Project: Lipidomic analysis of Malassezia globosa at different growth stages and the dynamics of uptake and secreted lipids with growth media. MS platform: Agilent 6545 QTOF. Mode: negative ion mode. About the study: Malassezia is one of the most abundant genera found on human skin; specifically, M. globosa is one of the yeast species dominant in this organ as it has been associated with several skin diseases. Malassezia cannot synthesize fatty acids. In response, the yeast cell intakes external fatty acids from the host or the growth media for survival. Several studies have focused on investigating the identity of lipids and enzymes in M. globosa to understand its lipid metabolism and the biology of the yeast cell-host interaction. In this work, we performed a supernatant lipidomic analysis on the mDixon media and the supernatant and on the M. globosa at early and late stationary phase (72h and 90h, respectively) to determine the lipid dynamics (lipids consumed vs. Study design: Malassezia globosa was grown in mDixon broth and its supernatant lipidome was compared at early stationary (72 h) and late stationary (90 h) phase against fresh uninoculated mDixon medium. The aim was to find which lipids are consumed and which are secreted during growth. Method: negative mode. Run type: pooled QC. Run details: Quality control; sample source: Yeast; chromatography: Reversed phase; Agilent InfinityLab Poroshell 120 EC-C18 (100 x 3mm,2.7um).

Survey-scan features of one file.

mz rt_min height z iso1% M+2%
415.318 21.57 1.2e3 - - -
1510.365 21.57 1.0e3 - - -
487.352 21.59 1.6e3 - - -
309.175 21.60 1.1e3 - - -
157.010 21.62 1.8e3 - - -
1678.392 21.62 1.2e3 1 48 -
1670.399 21.63 2.1e3 - - -
501.306 21.63 1.1e3 - - -
139.007 21.65 2.0e3 - - -
516.324 21.66 1.7e3 - - -
265.148 21.66 1.2e3 - - -
461.329 21.67 1.0e3 - - -
1920.434 21.67 1.1e3 1 75 92
1791.440 21.67 1.1e3 1 120 -
1766.444 21.68 2.2e3 1 116 -
166.041 21.68 1.6e3 - - -
1765.444 21.69 1.2e3 - - -
1832.433 21.69 1.2e3 - - -
167.038 21.69 1.1e3 - - -
1809.433 21.69 1.0e3 1 75 -
149.009 21.70 1.7e3 - - -
157.015 21.72 1.1e3 - - -
415.317 21.76 1.5e3 - - -
371.067 21.76 1.1e3 - - -
203.016 21.77 1.3e3 - - -
1027.870 21.78 1.1e3 - - -
1531.354 21.80 2.5e3 1 61 -
1527.355 21.80 2.0e3 1 146 -
1642.350 21.81 2.5e3 1 93 77
297.048 21.81 1.7e3 - - -
202.019 21.81 1.3e3 - - -
1645.350 21.82 1.9e3 - - -
557.369 21.82 1.1e3 - - -
1641.351 21.83 1.7e3 - - -
174.007 21.84 1.2e3 - - -
312.173 21.84 1.0e3 - - -
530.321 21.84 1.4e3 - - -
335.012 21.86 1.0e3 - - -
825.630 21.87 1.3e3 - - -
429.304 21.88 1.4e3 1 39 -
